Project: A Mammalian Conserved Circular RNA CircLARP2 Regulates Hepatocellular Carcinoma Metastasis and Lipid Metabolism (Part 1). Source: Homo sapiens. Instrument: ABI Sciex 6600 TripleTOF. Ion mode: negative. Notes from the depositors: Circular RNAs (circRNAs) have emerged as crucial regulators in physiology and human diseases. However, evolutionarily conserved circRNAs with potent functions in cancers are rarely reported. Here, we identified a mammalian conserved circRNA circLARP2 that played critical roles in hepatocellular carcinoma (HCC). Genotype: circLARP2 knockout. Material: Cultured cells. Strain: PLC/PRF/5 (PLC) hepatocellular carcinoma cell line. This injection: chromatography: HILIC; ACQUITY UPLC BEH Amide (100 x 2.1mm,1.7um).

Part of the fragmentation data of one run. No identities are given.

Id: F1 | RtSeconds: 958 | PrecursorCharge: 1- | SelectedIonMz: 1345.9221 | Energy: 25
Ion m/z	relative abundance
253.2180	1.00
152.9955	0.54
389.2113	0.39
281.2498	0.32
78.9582	0.31
227.2021	0.27
1345.9226	0.18
255.2338	0.13
617.4252	0.13
671.4706	0.12
643.4396	0.12
407.2212	0.12
645.4552	0.11
363.1961	0.10
417.2437	0.07
199.1700	0.04
381.2068	0.04
391.2277	0.04

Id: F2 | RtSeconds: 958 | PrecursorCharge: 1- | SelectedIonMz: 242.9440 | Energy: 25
Ion m/z	relative abundance
174.9559	1.00
146.9608	0.23

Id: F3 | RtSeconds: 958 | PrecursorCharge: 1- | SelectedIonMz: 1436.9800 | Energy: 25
Ion m/z	relative abundance
279.2344	1.00
152.9954	0.87
253.2186	0.76
78.9582	0.53
267.2346	0.41
281.2498	0.27
415.2263	0.25
389.2101	0.24
280.2374	0.23
254.2239	0.18
1214.2242	0.18
97.9141	0.13

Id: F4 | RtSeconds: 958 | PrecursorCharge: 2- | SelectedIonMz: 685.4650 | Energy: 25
Ion m/z	relative abundance
253.2179	1.00
281.2495	0.32
389.2104	0.24
393.2985	0.13
75.5498	0.13
168.5543	0.13
240.7218	0.13
113.5413	0.12
150.6580	0.12
104.0488	0.12
78.6856	0.12
217.8666	0.12
85.2452	0.11

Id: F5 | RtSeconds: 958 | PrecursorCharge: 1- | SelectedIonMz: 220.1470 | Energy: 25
Ion m/z	relative abundance
220.1472	1.00
187.8882	0.09
170.1059	0.06
78.9183	0.05

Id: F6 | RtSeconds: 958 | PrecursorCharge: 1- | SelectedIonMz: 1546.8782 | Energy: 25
Ion m/z	relative abundance
253.2187	1.00
86.8333	0.96
1539.5437	0.91
85.4471	0.72
84.8310	0.72
83.9976	0.63

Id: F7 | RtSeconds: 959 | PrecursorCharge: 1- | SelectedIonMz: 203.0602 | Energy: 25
Ion m/z	relative abundance
161.0129	1.00
203.0606	0.29
114.9382	0.14
160.8923	0.11
118.9656	0.09
156.9998	0.05
115.9203	0.05

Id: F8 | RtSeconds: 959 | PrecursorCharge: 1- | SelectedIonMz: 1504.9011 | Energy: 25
Ion m/z	relative abundance
253.2186	1.00
279.2305	0.46
202.1088	0.40
281.2477	0.36
112.5689	0.35
165.4774	0.35
512.8735	0.34
81.4603	0.34
209.4634	0.32
87.5524	0.31
249.1752	0.31

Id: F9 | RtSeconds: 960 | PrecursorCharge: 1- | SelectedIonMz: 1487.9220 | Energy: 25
Ion m/z	relative abundance
253.2185	1.00
279.2339	0.54
1419.9325	0.53
281.2498	0.40
152.9952	0.29
827.4253	0.19
389.2123	0.17
301.9504	0.15
829.4475	0.15
78.9581	0.14
415.2303	0.08
801.4011	0.07
417.2400	0.07
351.0265	0.05
163.9353	0.05

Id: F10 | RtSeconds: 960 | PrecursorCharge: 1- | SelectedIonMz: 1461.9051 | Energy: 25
Ion m/z	relative abundance
253.2180	1.00
1393.9235	0.43
281.2490	0.32
389.2106	0.17
152.9956	0.17
829.4414	0.15
78.9583	0.14
801.4118	0.13
267.2352	0.09
279.2333	0.08
415.2278	0.08
644.4067	0.07
365.0669	0.07
1185.7914	0.07
315.9677	0.07
498.5951	0.06
424.8539	0.06
234.0894	0.06

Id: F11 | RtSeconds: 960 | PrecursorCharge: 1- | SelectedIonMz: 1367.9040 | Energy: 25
Ion m/z	relative abundance
253.2189	1.00
1367.9054	0.57
152.9957	0.37
807.1443	0.27
227.2028	0.23
826.1393	0.20
417.9648	0.19

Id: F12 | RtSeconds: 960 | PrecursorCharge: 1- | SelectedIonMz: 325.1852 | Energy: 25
Ion m/z	relative abundance
325.1853	1.00
121.0626	0.03
110.0405	0.03

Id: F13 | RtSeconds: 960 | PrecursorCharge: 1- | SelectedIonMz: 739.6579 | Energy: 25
Ion m/z	relative abundance
193.8790	1.00
155.6435	0.92
107.6358	0.87
173.1152	0.83
108.8241	0.82

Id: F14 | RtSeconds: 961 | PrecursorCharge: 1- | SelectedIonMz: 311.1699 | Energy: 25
Ion m/z	relative abundance
174.9560	1.00
311.1694	0.72
223.0399	0.15
267.0304	0.13
241.0505	0.10
146.9606	0.08
242.9442	0.05

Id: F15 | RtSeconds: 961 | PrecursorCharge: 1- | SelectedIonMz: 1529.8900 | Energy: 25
Ion m/z	relative abundance
253.2195	1.00
281.2496	0.93
1429.4563	0.78
1393.9150	0.74
102.3362	0.63
606.4974	0.60
168.8857	0.60
778.4287	0.59
154.8110	0.57
191.1983	0.55

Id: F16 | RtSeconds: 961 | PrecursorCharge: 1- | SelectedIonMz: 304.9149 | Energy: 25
Ion m/z	relative abundance
174.9560	1.00
146.9606	0.16
301.8982	0.09

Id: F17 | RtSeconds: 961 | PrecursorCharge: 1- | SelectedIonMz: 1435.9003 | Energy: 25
Ion m/z	relative abundance
253.2188	1.00
279.2336	0.80
152.9955	0.71
78.9583	0.46
267.2339	0.40
281.2493	0.34
389.2115	0.26
301.9488	0.24
415.2285	0.17
417.2429	0.14
450.1916	0.13
176.8589	0.11
403.2252	0.11

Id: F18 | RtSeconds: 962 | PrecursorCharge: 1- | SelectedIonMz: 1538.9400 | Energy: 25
Ion m/z	relative abundance
301.8990	1.00
629.2153	0.62
146.6690	0.58
265.2366	0.58
371.9372	0.57
258.9465	0.55
86.4555	0.52
152.2600	0.52
158.3763	0.50
77.0608	0.50
85.7958	0.47
169.2498	0.46

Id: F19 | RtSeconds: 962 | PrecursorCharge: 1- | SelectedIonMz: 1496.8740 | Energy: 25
Ion m/z	relative abundance
301.9038	1.00
281.2489	0.79
253.2188	0.57
78.9582	0.56
1317.9486	0.55
243.0786	0.54
289.9034	0.53
81.9938	0.47
89.9898	0.44
290.3577	0.43

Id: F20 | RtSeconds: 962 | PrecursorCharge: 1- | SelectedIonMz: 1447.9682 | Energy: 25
Ion m/z	relative abundance
253.2181	1.00
279.2342	0.94
152.9954	0.86
281.2495	0.71
78.9582	0.54
415.2269	0.33
389.2116	0.31
303.2348	0.25
1447.9617	0.21
433.2375	0.13
417.2450	0.13
671.4644	0.13
693.4559	0.13
407.2221	0.12
719.4669	0.12
697.4826	0.10
96.9685	0.09
280.2378	0.08

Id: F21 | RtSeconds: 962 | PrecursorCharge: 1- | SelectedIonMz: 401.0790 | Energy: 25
Ion m/z	relative abundance
331.1104	1.00
357.0901	0.62
313.1003	0.44
112.9850	0.32
323.6544	0.17
165.1291	0.17
86.8910	0.15

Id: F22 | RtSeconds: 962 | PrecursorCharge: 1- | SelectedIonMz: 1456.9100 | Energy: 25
Ion m/z	relative abundance
1266.8616	1.00
413.4430	0.79
543.9335	0.77
789.3162	0.75

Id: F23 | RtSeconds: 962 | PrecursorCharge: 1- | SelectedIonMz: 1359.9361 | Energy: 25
Ion m/z	relative abundance
253.2188	1.00
152.9955	0.42
281.2510	0.31
389.2122	0.23
631.4366	0.21
366.4520	0.21
945.1078	0.20
706.5620	0.20
78.9583	0.19
241.2216	0.19
251.0811	0.17
809.8402	0.17
765.1314	0.17

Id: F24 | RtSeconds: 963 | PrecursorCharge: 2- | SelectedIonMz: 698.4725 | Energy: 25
Ion m/z	relative abundance
253.2175	1.00
281.2482	0.68
279.2336	0.40
389.2128	0.21
152.9960	0.17
83.4552	0.15
281.2182	0.15
198.3338	0.14
616.1455	0.14
766.2891	0.14
294.4705	0.14
280.2378	0.13
133.6847	0.13
238.9260	0.13

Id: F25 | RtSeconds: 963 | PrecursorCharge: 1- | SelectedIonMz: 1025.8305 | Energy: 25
Ion m/z	relative abundance
965.8036	1.00
168.5076	0.32
80.6690	0.28
81.7459	0.26
101.4350	0.25
215.9250	0.25

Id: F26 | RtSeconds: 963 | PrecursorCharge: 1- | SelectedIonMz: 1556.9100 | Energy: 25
Ion m/z	relative abundance
253.2190	1.00
1470.6349	0.49
152.9962	0.42
279.2327	0.36
108.1111	0.35
259.1723	0.34
156.9729	0.32
163.2568	0.30

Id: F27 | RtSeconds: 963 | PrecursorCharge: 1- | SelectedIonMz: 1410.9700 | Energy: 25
Ion m/z	relative abundance
253.2187	1.00
152.9954	0.71
78.9582	0.66
539.8511	0.35
279.2344	0.34
263.8287	0.28
214.8218	0.28

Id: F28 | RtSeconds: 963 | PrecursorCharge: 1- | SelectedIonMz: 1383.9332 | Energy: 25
Ion m/z	relative abundance
279.2352	1.00
253.2163	0.97
215.1587	0.83
152.9958	0.63
683.4734	0.56
203.2073	0.51
78.9583	0.47
571.6638	0.44

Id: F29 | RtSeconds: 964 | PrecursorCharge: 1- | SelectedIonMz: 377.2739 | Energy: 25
Ion m/z	relative abundance
110.2593	1.00
280.8740	0.89
130.6989	0.84
75.6178	0.83
82.6124	0.82
113.0345	0.79
121.4847	0.76
138.8131	0.72
198.9010	0.67

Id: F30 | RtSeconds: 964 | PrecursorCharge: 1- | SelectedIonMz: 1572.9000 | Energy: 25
Ion m/z	relative abundance
1430.5062	1.00
1559.1611	0.94
163.8983	0.87
279.2347	0.84
336.0497	0.77
101.9194	0.72

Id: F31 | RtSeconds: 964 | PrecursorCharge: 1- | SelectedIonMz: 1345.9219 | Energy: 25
Ion m/z	relative abundance
253.2180	1.00
152.9954	0.55
389.2121	0.37
78.9584	0.31
281.2491	0.28
227.2021	0.25
255.2333	0.18
671.4675	0.15
617.4158	0.13
1345.9194	0.12
363.1952	0.11
407.2201	0.10
645.4519	0.10
643.4362	0.08
417.2407	0.07
1268.1934	0.06
132.1155	0.05

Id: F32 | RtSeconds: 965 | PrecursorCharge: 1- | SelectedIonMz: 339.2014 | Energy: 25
Ion m/z	relative abundance
339.2009	1.00
324.7033	0.04
323.1909	0.04
329.9303	0.04

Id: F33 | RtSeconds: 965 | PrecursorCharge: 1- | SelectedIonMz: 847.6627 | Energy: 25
Ion m/z	relative abundance
847.6736	1.00
219.0668	0.27
832.6409	0.23
177.0558	0.17
333.9225	0.16
121.0640	0.16

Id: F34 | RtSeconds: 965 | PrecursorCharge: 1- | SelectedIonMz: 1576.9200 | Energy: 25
Ion m/z	relative abundance
1031.7863	1.00
1563.3430	0.98
240.8581	0.97
418.5080	0.97
412.9350	0.96
99.4728	0.93
383.3942	0.93
112.0690	0.85
382.0367	0.85

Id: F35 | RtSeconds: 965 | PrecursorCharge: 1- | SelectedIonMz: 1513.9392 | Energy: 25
Ion m/z	relative abundance
279.2340	1.00
253.2185	0.71
1445.9412	0.62
281.2495	0.36
152.9960	0.24
415.2291	0.19
827.4250	0.14
389.2124	0.14
855.4575	0.13
829.4498	0.12
853.4388	0.09
324.4669	0.09
1091.5061	0.09
78.9585	0.08
1200.3114	0.08
902.6404	0.08
854.4476	0.08
126.4722	0.08

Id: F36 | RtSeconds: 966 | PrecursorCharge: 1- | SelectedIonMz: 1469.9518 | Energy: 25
Ion m/z	relative abundance
253.2198	1.00
281.2491	0.83
678.2658	0.57
251.0832	0.53
144.8851	0.50
539.7603	0.49
188.1779	0.46

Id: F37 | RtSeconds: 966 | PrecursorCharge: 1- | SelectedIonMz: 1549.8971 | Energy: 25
Ion m/z	relative abundance
1229.8156	1.00
83.3335	0.87
163.3756	0.81
344.2159	0.76
178.1944	0.74
78.9132	0.69
103.3220	0.69

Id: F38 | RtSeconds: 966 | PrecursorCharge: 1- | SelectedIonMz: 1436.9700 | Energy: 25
Ion m/z	relative abundance
152.9950	1.00
253.2179	0.93
78.9582	0.71
279.2351	0.53
281.2490	0.51
267.2352	0.43
254.2218	0.39
390.2154	0.30
634.6672	0.29
728.2822	0.23
80.9295	0.22
87.0468	0.22
217.8459	0.22
115.9195	0.20

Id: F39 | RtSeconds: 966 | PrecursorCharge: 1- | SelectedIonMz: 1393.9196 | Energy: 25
Ion m/z	relative abundance
253.2184	1.00
1393.9225	0.38
281.2502	0.26
152.9957	0.24
389.2111	0.22
801.4089	0.19
829.4463	0.13
78.9582	0.07
737.8430	0.06
350.8310	0.06
330.2070	0.06
592.3362	0.05
89.0511	0.05
446.3560	0.05
348.2119	0.05
475.9043	0.05

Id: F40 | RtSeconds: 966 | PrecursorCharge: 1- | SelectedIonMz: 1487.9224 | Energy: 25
Ion m/z	relative abundance
253.2179	1.00
1419.9326	0.51
281.2487	0.43
279.2332	0.38
152.9953	0.33
215.9124	0.17
389.2123	0.14
827.4095	0.12
897.3689	0.12
769.0485	0.10
914.3699	0.10
507.9035	0.09
134.9849	0.09
508.4917	0.09
178.8300	0.08

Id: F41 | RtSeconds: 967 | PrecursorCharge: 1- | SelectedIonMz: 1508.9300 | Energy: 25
Ion m/z	relative abundance
436.9982	1.00
344.9470	0.97
326.9383	0.77
152.7780	0.65
270.9096	0.64
195.1995	0.59
375.0443	0.54
218.3907	0.51
76.7783	0.51
251.2228	0.51
103.3579	0.50

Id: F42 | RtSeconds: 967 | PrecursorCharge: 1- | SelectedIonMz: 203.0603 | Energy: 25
Ion m/z	relative abundance
161.0130	1.00
203.0607	0.31
114.9384	0.14
160.8923	0.12
118.9658	0.11
156.9992	0.04
99.9253	0.04

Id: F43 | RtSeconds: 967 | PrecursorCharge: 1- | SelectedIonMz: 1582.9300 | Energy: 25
Ion m/z	relative abundance
1446.9617	1.00
279.2335	0.85
253.2170	0.69
281.2495	0.56
324.0406	0.49
127.9191	0.43
668.6348	0.41
746.9471	0.39
416.4932	0.39
355.5080	0.35
78.9577	0.34
948.3858	0.34
113.3457	0.33
99.8883	0.31

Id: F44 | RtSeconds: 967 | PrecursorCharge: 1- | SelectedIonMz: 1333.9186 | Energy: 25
Ion m/z	relative abundance
152.9961	1.00
227.2037	0.96
253.2200	0.87
78.9585	0.77
217.8447	0.74
372.0438	0.62

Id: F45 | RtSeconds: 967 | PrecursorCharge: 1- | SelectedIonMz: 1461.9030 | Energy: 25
Ion m/z	relative abundance
253.2172	1.00
279.2344	0.61
152.9953	0.58
281.2503	0.47
1393.9200	0.35
215.8012	0.29
305.2505	0.23
389.2105	0.23
78.9579	0.18
173.8345	0.16
384.2037	0.15
186.1059	0.14

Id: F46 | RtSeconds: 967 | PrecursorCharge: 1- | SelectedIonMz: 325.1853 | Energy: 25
Ion m/z	relative abundance
325.1853	1.00
189.0078	0.08
102.9226	0.03

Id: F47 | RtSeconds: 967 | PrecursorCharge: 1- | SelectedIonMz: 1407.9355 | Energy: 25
Ion m/z	relative abundance
253.2178	1.00
1407.9333	0.43
267.2326	0.37
281.2505	0.31
152.9955	0.26
389.2106	0.23
301.8994	0.23
829.4479	0.18
815.4310	0.16
679.9798	0.09
253.1019	0.08
163.0853	0.07
438.1200	0.07
77.8745	0.07
267.2057	0.07
218.2534	0.07

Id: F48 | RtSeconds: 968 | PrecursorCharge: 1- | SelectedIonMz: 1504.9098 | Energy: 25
Ion m/z	relative abundance
279.2343	1.00
253.2191	0.93
152.9954	0.67
301.9586	0.66
281.2499	0.52
174.0718	0.45
131.5595	0.41

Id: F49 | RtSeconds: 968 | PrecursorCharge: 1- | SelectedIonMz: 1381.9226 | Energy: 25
Ion m/z	relative abundance
253.2185	1.00
1381.9189	0.43
281.2504	0.26
267.2338	0.24
227.2023	0.21
878.5688	0.21
152.9953	0.21
603.4635	0.21
789.4127	0.20
212.7861	0.18
977.2792	0.18
316.2568	0.17
314.8391	0.17
90.9307	0.16

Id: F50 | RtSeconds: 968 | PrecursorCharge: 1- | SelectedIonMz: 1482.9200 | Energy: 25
Ion m/z	relative abundance
215.9995	1.00
792.3106	0.76
620.6035	0.68
436.9976	0.67
206.0490	0.61
390.6952	0.58

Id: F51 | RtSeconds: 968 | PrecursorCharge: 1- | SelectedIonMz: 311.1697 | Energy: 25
Ion m/z	relative abundance
174.9559	1.00
311.1693	0.63
223.0409	0.10
146.9611	0.09
267.0300	0.08
241.0502	0.05

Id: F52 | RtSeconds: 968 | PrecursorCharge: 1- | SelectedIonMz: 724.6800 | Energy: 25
Ion m/z	relative abundance
678.6804	1.00
279.2347	0.42
301.9533	0.35
281.2471	0.32
618.5641	0.28
237.8482	0.25
654.3527	0.24
272.1102	0.22
219.9368	0.22

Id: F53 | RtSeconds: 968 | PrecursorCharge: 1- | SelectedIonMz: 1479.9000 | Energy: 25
Ion m/z	relative abundance
613.0442	1.00
140.1093	1.00
1104.8159	0.96
471.2805	0.93
1197.2914	0.92
164.0030	0.91
420.4732	0.83
507.2644	0.80
82.0504	0.74

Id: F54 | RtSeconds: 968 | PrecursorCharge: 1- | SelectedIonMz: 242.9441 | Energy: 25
Ion m/z	relative abundance
174.9560	1.00
146.9608	0.25

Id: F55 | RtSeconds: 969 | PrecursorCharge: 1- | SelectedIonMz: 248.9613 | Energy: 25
Ion m/z	relative abundance
112.9849	1.00

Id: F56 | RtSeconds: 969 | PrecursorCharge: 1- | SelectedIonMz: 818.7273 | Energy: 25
Ion m/z	relative abundance
758.6124	1.00
115.0640	0.95
546.8187	0.86
317.7483	0.82
278.9733	0.76
112.9416	0.75
428.6885	0.71

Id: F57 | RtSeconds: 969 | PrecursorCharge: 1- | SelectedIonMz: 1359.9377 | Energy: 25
Ion m/z	relative abundance
253.2180	1.00
152.9955	0.67
281.2497	0.43
78.9581	0.41
389.2121	0.37
267.2346	0.32
227.2021	0.26
241.2181	0.25
1359.9468	0.20
407.2229	0.13
631.4381	0.11
417.2441	0.09
403.2276	0.09
671.4673	0.08
255.2346	0.08
363.1953	0.07
377.2130	0.06
253.2472	0.06

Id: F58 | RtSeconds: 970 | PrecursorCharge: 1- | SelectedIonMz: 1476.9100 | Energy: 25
Ion m/z	relative abundance
253.2175	1.00
281.2498	0.84
152.9958	0.75
1408.9392	0.52
282.2541	0.44
254.2224	0.38
78.9582	0.36
267.2332	0.31
279.2355	0.22
389.2059	0.22
410.2266	0.20
221.2221	0.20
163.1882	0.18
450.7282	0.17
83.0950	0.15

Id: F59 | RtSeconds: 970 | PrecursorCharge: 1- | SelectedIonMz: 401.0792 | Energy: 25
Ion m/z	relative abundance
331.1098	1.00
357.0895	0.76
313.0999	0.46
112.9848	0.34
285.9895	0.15
105.0145	0.13
97.0423	0.12

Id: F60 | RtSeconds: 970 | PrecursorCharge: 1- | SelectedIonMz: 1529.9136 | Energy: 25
Ion m/z	relative abundance
279.2324	1.00
281.2496	0.98
253.2159	0.76
297.3425	0.72
140.6915	0.65
721.7700	0.63
175.2591	0.63
189.4178	0.60
209.6643	0.59
112.1636	0.57

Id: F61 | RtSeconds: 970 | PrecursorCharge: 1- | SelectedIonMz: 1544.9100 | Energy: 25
Ion m/z	relative abundance
267.2329	1.00
216.1727	0.97
281.2494	0.88
1245.2452	0.85
177.3915	0.85
253.2175	0.84
1063.8652	0.83
88.4693	0.82
83.6139	0.74
226.0856	0.73

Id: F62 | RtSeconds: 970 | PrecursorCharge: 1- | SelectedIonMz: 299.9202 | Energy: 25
Ion m/z	relative abundance
187.9422	1.00
112.9852	0.57
231.9323	0.46
261.3699	0.28
99.3311	0.25
261.4005	0.25
155.5492	0.24
116.7060	0.24
94.2697	0.23

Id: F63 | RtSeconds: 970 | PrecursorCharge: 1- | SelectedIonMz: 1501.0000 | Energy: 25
Ion m/z	relative abundance
279.2340	1.00
152.9962	0.99
281.2498	0.63
78.9581	0.62
1377.3832	0.50
703.8073	0.45
269.0932	0.42
286.7598	0.40
251.5259	0.39
86.7179	0.36
93.4440	0.35
78.6199	0.35

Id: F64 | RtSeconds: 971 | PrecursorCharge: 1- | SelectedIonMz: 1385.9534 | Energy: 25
Ion m/z	relative abundance
253.2181	1.00
152.9955	0.52
267.2339	0.43
389.2113	0.37
281.2496	0.36
78.9582	0.32
671.4695	0.16
1385.9523	0.14
657.4542	0.14
407.2220	0.14
403.2273	0.12
417.2428	0.06
643.4368	0.06
685.4837	0.06
279.2343	0.05
421.2383	0.05
96.9688	0.04

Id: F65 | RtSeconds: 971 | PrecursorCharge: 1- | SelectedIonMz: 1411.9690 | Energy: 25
Ion m/z	relative abundance
152.9955	1.00
279.2339	0.99
253.2182	0.95
267.2338	0.70
281.2497	0.55
78.9582	0.52
389.2106	0.38
415.2272	0.38
1411.9661	0.22
403.2280	0.19
657.4551	0.17
697.4889	0.14
669.4490	0.14
685.4865	0.13
683.4704	0.13
671.4711	0.12
407.2226	0.11
433.2379	0.11

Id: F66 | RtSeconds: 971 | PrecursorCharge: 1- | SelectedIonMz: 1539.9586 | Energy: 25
Ion m/z	relative abundance
279.2343	1.00
1471.9612	0.90
216.2927	0.46
425.1249	0.36
1295.5164	0.36
253.2186	0.36
853.4325	0.36
1445.8385	0.34
286.4464	0.31
152.9949	0.31
970.5244	0.29
182.4576	0.28
286.6343	0.28
675.2480	0.27

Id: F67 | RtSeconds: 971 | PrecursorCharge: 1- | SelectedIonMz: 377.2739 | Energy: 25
Ion m/z	relative abundance
93.4317	1.00
119.7657	0.99
289.1364	0.99

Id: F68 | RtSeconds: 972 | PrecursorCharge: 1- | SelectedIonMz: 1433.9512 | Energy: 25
Ion m/z	relative abundance
253.2180	1.00
279.2336	0.88
1433.9542	0.74
281.2491	0.68
267.2328	0.66
152.9955	0.55
389.2130	0.20
415.2281	0.19
841.4393	0.19
78.9583	0.15
403.2286	0.14
843.4617	0.14
1268.7125	0.11
815.4296	0.11
1140.5511	0.11
409.3402	0.11

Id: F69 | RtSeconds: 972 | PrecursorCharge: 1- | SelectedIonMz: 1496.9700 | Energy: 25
Ion m/z	relative abundance
281.2505	1.00
301.9467	0.70
152.9959	0.47
253.2164	0.42
282.2550	0.36
1307.5062	0.31
165.0731	0.29
1384.3354	0.26
279.2332	0.25
581.0384	0.24
95.0926	0.22
80.0888	0.21

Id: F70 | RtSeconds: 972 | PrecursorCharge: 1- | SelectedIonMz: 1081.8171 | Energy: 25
Ion m/z	relative abundance
112.9850	1.00
301.9026	0.17
170.1080	0.06
748.9225	0.05
152.9572	0.05
135.8543	0.05

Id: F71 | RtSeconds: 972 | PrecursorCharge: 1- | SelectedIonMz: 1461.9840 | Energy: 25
Ion m/z	relative abundance
279.2347	1.00
152.9954	0.86
281.2504	0.76
78.9580	0.71
253.2182	0.71
267.2342	0.59
403.2253	0.31
415.2266	0.29
1393.8474	0.27
1087.6371	0.26
421.5070	0.25
594.3674	0.22
938.0609	0.22
371.1966	0.21
1164.4911	0.21
855.8721	0.21
659.9910	0.20
102.9745	0.20

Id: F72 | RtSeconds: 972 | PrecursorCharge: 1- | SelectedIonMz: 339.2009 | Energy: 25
Ion m/z	relative abundance
339.2013	1.00
318.9953	0.04
300.0259	0.04
134.0636	0.03
103.9517	0.03

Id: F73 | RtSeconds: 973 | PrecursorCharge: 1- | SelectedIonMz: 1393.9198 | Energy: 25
Ion m/z	relative abundance
253.2174	1.00
1393.9216	0.50
152.9950	0.30
281.2464	0.27
389.2116	0.25
538.6203	0.18
734.8888	0.17
587.8411	0.17
247.2401	0.16

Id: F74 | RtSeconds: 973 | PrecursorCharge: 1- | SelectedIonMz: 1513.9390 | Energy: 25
Ion m/z	relative abundance
279.2345	1.00
253.2186	0.81
1445.9370	0.65
281.2500	0.55
259.7041	0.43
152.9958	0.34
1023.5181	0.34
359.7965	0.33
469.5176	0.30
101.6353	0.29
129.7534	0.29
247.0615	0.28
317.8274	0.28
91.2657	0.26
80.4670	0.25
76.4567	0.24
